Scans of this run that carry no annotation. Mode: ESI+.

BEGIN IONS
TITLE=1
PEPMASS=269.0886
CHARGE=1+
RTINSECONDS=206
251.1993 999
233.2515 122
225.0416 67
215.1724 28
213.0665 39
209.1218 35
186.9922 446
181.0999 23
155.1612 27
137.0585 101
121.1214 24
END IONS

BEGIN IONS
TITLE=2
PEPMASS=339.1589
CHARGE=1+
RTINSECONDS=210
323.2667 55
322.2305 79
312.2372 29
309.8324 60
307.0507 89
303.2333 152
299.0174 24
297.9488 129
295.8929 50
294.9062 310
294.0909 155
292.9332 129
290.7532 26
283.0609 35
281.1309 42
280.1154 75
279.1065 221
275.3394 56
274.0965 45
268.1299 67
265.1756 32
264.2883 56
256.9234 155
255.2725 32
243.1823 25
225.1752 83
222.2654 27
210.0941 28
199.0186 35
185.1615 31
166.0593 52
161.0199 35
159.1124 57
155.0426 33
121.0828 24
104.0769 999
END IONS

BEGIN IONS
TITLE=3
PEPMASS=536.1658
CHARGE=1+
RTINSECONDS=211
503.1071 31
415.0372 467
359.0287 159
355.0704 26
344.9765 248
341.0181 109
326.9661 66
299.0621 999
281.0515 758
239.0949 67
225.0433 42
223.0636 95
221.0843 132
167.0555 113
149.0450 573
147.0658 32
END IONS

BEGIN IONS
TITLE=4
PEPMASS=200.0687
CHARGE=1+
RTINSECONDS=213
183.0458 48
182.0706 53
158.9171 999
157.9570 376
140.9707 150
140.0583 90
END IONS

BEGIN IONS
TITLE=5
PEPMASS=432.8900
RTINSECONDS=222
416.2619 317
415.3080 999
414.3347 23
344.1172 21
322.9116 502
320.9544 668
318.9898 102
210.9656 72
208.9515 71
END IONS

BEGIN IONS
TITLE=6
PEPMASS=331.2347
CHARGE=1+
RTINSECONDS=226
288.1826 34
274.1013 67
256.1750 123
255.0902 26
253.0205 31
199.0930 216
187.1564 85
185.1230 999
END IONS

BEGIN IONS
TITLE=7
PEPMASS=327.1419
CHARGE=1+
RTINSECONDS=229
251.0455 23
233.0361 34
195.1487 46
187.1438 74
185.1292 22
177.1119 68
174.9921 174
133.0860 376
98.9843 999
END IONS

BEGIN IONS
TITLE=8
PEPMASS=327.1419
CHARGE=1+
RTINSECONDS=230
318.2814 48
310.1735 35
309.0633 289
295.1674 31
291.1359 22
283.1462 54
282.2106 63
281.1540 23
269.1615 55
267.1686 36
253.2388 21
250.9026 999
239.1464 109
221.0417 146
201.2047 25
195.0795 21
176.9928 266
174.9284 124
132.9742 410
89.1225 114
END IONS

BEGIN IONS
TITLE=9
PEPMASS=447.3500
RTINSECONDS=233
431.9863 26
431.1065 600
430.2832 521
429.1863 138
417.0146 23
402.4366 90
401.4287 28
389.6633 33
385.1270 20
383.2886 22
366.2644 27
361.7300 25
343.1365 38
342.3917 28
327.3754 25
326.2810 21
311.3275 86
307.1663 248
289.0890 999
149.0143 82
141.0691 670
99.0823 122
85.0668 118
END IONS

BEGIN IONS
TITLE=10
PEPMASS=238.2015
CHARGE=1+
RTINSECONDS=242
221.1495 390
220.1513 761
210.2371 184
206.0305 106
203.1317 42
196.7685 50
196.1167 179
195.1991 112
193.1188 999
181.1322 39
178.0441 172
177.0807 78
176.1413 24
164.1685 36
162.0991 35
154.1528 60
152.1713 29
150.1339 53
138.0293 27
137.0768 33
134.0898 25
124.1442 63
117.1300 23
95.1146 39
END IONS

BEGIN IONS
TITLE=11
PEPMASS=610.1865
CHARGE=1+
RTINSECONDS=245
490.0459 32
458.7053 23
426.3277 30
419.9973 47
418.9957 32
416.0368 83
415.0378 55
401.9847 128
400.9819 65
398.0725 20
390.1701 20
374.0813 25
356.0707 999
355.0702 724
345.9780 38
344.9752 35
300.0620 147
299.0621 163
286.0102 221
285.0099 304
282.0510 94
281.0517 115
267.9965 36
267.0005 38
240.0957 61
239.0954 155
225.0424 27
223.1951 22
222.0847 126
221.0845 241
218.2000 20
167.0553 37
150.0440 41
149.0452 155
END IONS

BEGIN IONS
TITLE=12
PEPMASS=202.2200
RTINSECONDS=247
185.0399 999
184.1736 501
174.0329 129
170.1183 44
165.9958 56
162.0601 116
160.9512 119
159.9487 32
158.9900 79
153.0892 56
144.1526 68
142.1606 800
119.9869 50
117.0702 50
114.1374 111
END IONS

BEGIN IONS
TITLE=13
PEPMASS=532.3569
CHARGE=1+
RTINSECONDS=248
532.3539 74
487.2975 298
431.2350 735
375.1727 999
319.1099 34
185.8215 24
133.0849 21
END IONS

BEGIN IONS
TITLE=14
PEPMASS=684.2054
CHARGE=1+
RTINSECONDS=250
642.1799 22
475.0060 43
449.2427 23
429.0897 294
418.9964 61
400.9847 114
387.3088 22
359.0292 999
355.0702 571
341.0184 685
299.0619 126
285.0098 228
281.0513 141
267.0007 28
251.9963 24
248.0298 21
239.0952 229
225.0432 280
223.0642 54
221.0844 353
167.0552 52
149.0450 270
124.8705 24
END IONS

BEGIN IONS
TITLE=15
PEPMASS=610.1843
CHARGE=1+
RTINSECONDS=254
425.3286 45
418.9953 71
415.0368 88
400.9846 118
355.0699 999
344.9758 47
299.0619 170
285.0099 273
281.0515 149
266.9994 54
239.0950 129
225.0430 22
221.0844 280
167.0555 35
149.0448 153
END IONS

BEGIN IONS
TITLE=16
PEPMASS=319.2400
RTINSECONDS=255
187.1442 999
116.0708 128
END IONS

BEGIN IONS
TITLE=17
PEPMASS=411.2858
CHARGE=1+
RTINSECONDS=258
394.0967 52
393.2389 999
390.9355 89
381.2435 52
379.3242 85
375.2830 122
373.2257 44
370.1910 104
369.2351 310
366.1928 688
365.4507 107
356.1962 51
353.1971 64
351.1905 70
350.2048 56
348.1854 152
340.1361 51
339.3604 55
337.7600 47
333.3262 92
330.1435 42
329.1109 57
326.9775 69
314.3627 65
303.1260 39
291.2629 96
290.2194 55
285.2094 42
269.2850 87
267.3173 130
209.0133 54
199.1404 97
196.0202 41
169.1333 74
117.0057 57
109.0775 54
END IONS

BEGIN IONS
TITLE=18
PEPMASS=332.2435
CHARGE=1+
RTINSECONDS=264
324.3052 33
317.3149 66
316.1697 282
315.1691 999
297.1075 150
291.0507 44
288.2365 180
287.2310 104
275.1774 54
274.2334 771
273.1599 647
269.3138 38
263.2795 36
256.2260 319
255.0982 315
251.2990 33
249.1565 31
243.2863 27
231.2433 39
219.0664 49
215.1563 41
207.2634 37
205.1700 35
200.9767 30
198.9822 80
189.1503 96
187.2416 55
171.1411 58
154.1424 149
153.1600 94
149.1747 41
145.9809 219
145.0831 426
135.0796 38
86.0907 112
85.1209 235
END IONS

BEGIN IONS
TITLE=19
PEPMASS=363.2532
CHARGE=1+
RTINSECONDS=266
346.8055 50
345.9373 39
345.1760 555
331.2613 26
321.9341 22
319.1579 26
318.2398 87
305.1679 35
301.3421 26
300.2441 28
287.0730 38
286.0005 28
265.1142 146
247.0488 999
231.1171 28
193.2408 42
167.1072 37
149.0453 197
99.1189 325
END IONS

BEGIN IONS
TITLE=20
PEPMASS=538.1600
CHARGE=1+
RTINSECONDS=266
417.0351 871
416.0395 99
415.0358 138
361.0254 200
360.0339 55
359.0257 61
357.0762 42
346.9745 317
345.9747 69
344.9773 86
343.0160 129
342.0183 49
328.9634 77
326.9676 39
324.9491 35
301.0592 999
300.0637 392
299.0620 814
283.0488 750
282.0510 271
281.0514 695
278.7462 40
244.7750 38
225.0446 89
223.0663 106
221.0839 142
186.9036 35
169.0529 59
167.0558 142
151.0418 263
150.0435 107
149.0450 826
147.0653 70
END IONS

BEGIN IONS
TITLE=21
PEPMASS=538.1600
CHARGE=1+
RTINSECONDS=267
521.1348 999
520.2832 59
505.0477 350
283.0146 127
282.0440 32
281.0730 79
END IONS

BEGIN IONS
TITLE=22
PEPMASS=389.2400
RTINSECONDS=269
372.3481 24
371.1835 145
357.1977 133
353.2657 40
345.0836 29
344.1990 117
326.2101 60
314.2482 59
307.0824 21
299.2360 23
289.1862 45
288.1756 999
274.2397 22
243.1559 70
201.1053 20
199.2198 140
185.2307 62
180.1285 34
167.0287 31
END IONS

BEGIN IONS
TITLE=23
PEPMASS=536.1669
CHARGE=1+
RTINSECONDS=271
503.1083 21
415.0372 466
359.0289 148
355.0706 25
344.9767 251
341.0183 108
326.9664 57
299.0621 999
281.0515 830
239.0949 56
225.0435 35
223.0637 113
221.0845 111
167.0556 116
149.0450 571
147.0657 45
END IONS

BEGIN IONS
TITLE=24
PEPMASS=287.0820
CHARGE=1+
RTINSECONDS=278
270.1559 140
269.1669 495
259.7600 27
255.1297 60
251.7357 38
245.9230 33
245.2106 35
242.9976 52
242.1711 41
241.1030 77
231.1568 82
227.0629 51
223.1411 25
220.1439 26
215.9096 23
213.0829 40
205.0532 53
189.0165 32
187.0787 45
178.0995 29
177.0258 999
END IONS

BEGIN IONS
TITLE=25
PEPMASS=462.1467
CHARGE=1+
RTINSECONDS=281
445.1483 999
444.4997 123
417.1655 61
399.0909 110
381.2740 42
END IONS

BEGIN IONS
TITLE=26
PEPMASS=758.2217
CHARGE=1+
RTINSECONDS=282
742.8361 57
442.3776 64
429.0910 174
415.0370 596
359.0285 821
355.0698 453
344.9781 235
342.2302 63
341.0184 602
316.1272 58
299.1685 72
299.0619 999
298.7591 52
296.8480 58
285.0101 152
281.0512 824
267.8778 71
239.0945 167
225.9861 57
225.0433 303
224.2318 49
221.0843 438
209.7707 50
184.0732 270
167.0553 123
157.0801 50
150.1706 50
149.9212 58
149.0449 706
145.0701 68
112.8397 57
103.8582 54
102.8900 54
END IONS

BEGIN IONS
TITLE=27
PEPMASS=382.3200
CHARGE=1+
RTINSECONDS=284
365.1789 342
364.3058 325
354.3382 27
351.2569 26
347.3463 40
340.9883 55
338.2944 62
337.3192 388
336.2491 96
322.1966 66
320.9718 25
319.3448 140
309.0529 33
305.2053 31
296.1639 42
275.1469 31
266.1429 42
265.0347 72
261.1677 27
253.1946 28
229.1574 25
227.1331 22
225.1437 24
220.0989 27
219.0334 41
203.1552 22
199.1222 27
196.0211 32
186.9912 25
175.1196 419
158.1020 44
122.0839 26
110.9495 28
104.0028 29
103.0327 999
END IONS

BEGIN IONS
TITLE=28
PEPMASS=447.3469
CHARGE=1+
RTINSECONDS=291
432.2286 27
431.1012 505
430.1091 61
429.3412 125
415.3635 27
411.1930 51
403.2482 40
402.3374 158
387.2630 29
385.0353 24
384.2251 63
383.2137 50
371.1320 27
366.2935 41
343.0560 35
340.3457 22
334.2641 31
311.2935 31
307.2153 385
289.1135 999
225.0081 31
167.0144 23
148.9603 73
141.0288 834
99.1085 199
END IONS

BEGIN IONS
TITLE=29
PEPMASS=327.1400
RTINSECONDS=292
251.0003 38
174.9923 353
98.9844 999
END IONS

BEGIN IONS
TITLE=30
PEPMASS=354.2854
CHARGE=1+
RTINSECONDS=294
338.1198 21
337.1906 391
336.2440 93
319.2653 23
318.2975 32
309.2920 199
291.1770 22
267.0360 59
192.2000 27
175.0424 713
103.0673 999
END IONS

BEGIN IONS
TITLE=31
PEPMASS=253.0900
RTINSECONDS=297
236.0514 29
235.1781 999
225.1831 59
217.2546 134
211.1247 140
207.1500 90
195.1127 111
193.1931 61
191.1361 22
179.1841 42
175.2137 77
169.1611 39
155.0195 22
151.0975 22
141.1886 57
127.1034 22
99.0778 24
69.0106 25
END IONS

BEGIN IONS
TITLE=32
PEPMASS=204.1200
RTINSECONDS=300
187.1721 659
185.9755 153
172.1816 50
163.0197 46
161.1854 24
145.0092 999
144.0669 135
133.1352 82
118.0981 25
116.0919 31
85.0808 300
END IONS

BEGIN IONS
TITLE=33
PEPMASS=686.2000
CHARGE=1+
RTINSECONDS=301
672.2446 29
669.3469 35
668.3539 134
531.5042 23
447.1615 29
432.1003 45
431.0818 999
430.1025 388
429.1450 462
371.2486 72
357.1298 128
356.0764 82
355.1150 150
342.9753 125
342.0111 89
340.9927 108
296.1958 30
221.1118 29
END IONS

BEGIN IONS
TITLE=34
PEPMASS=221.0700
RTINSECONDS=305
204.0110 226
203.0744 999
193.0927 73
191.0255 45
185.1046 115
180.0504 154
178.1239 39
176.0060 79
175.1028 106
165.0446 375
161.9027 60
161.1368 218
158.2057 61
151.1872 81
150.0085 66
148.9553 58
144.9524 75
135.1038 24
111.1346 122
104.0319 38
84.1039 62
71.0475 31
END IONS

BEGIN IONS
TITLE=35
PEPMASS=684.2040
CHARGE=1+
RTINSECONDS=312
656.1697 21
475.0026 63
429.0896 306
418.9962 52
415.0368 24
400.9865 114
359.0291 999
355.0705 614
341.0183 697
299.0617 163
285.0101 203
281.0510 115
266.9980 26
239.0951 134
225.0432 252
223.0640 42
221.0846 380
167.0567 44
149.0452 270
END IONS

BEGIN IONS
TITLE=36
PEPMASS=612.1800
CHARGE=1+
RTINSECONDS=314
595.2529 82
594.3914 54
593.5618 23
579.2497 86
577.2112 24
567.4732 35
549.6493 26
531.3680 43
491.2887 24
427.4798 24
373.1417 37
371.1710 23
358.0610 50
357.0680 999
356.0585 430
355.0635 559
283.0891 36
281.0535 61
267.9676 21
223.1275 33
221.1506 39
END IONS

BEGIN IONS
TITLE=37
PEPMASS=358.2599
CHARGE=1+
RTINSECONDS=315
342.2053 607
341.2380 704
327.2786 126
323.2167 174
317.8395 204
316.9698 276
314.1478 949
301.2137 74
300.1850 999
299.2662 229
297.9554 82
296.1709 483
287.2442 65
286.1721 68
285.2727 90
282.0843 396
256.2184 128
247.1862 80
246.1059 85
228.1593 72
215.1561 180
180.1661 312
179.1093 149
162.1594 219
157.0761 84
156.1487 606
155.0362 865
152.0365 83
146.0724 108
144.9962 443
144.1478 117
138.1473 363
137.1469 318
120.0121 88
95.0759 126
85.0862 403
END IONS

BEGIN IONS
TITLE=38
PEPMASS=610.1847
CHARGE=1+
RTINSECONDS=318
425.3261 43
418.9954 63
415.0366 108
400.9849 112
355.0699 999
344.9762 48
299.0619 167
285.0097 271
281.0515 146
266.9990 40
239.0947 123
225.0425 29
221.0843 262
167.0551 32
149.0449 154
END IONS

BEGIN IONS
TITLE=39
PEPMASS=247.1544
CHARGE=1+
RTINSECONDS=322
212.1052 22
206.0792 42
205.8335 27
205.0314 23
204.0378 45
203.0326 999
201.0170 593
185.0222 56
171.0439 26
171.0177 112
170.1892 20
169.0266 57
161.0230 97
159.0426 62
159.0062 139
157.0273 257
155.0165 37
151.1005 21
149.1322 29
144.0192 37
143.0115 97
115.9639 20
END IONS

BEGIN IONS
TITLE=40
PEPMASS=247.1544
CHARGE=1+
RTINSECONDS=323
230.1726 103
229.2140 423
219.0974 91
215.1030 71
214.0325 41
205.9616 46
205.1677 167
203.9899 114
203.0532 999
189.1816 118
187.1617 44
184.0251 20
175.1147 28
173.0978 60
171.1904 59
169.0833 46
162.9864 83
152.1192 32
145.1072 82
138.0958 56
130.9698 26
124.1270 80
121.1626 75
119.1009 57
113.0978 77
105.0844 25
END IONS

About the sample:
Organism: Mus musculus
Mass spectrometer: LTQ Orbitrap Velos
Preparation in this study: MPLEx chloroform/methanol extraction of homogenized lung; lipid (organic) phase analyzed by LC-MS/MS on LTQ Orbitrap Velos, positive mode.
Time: 4 days
Material: lung
Method: lipidomics LC-MS/MS positive mode, LTQ Orbitrap Velos
Data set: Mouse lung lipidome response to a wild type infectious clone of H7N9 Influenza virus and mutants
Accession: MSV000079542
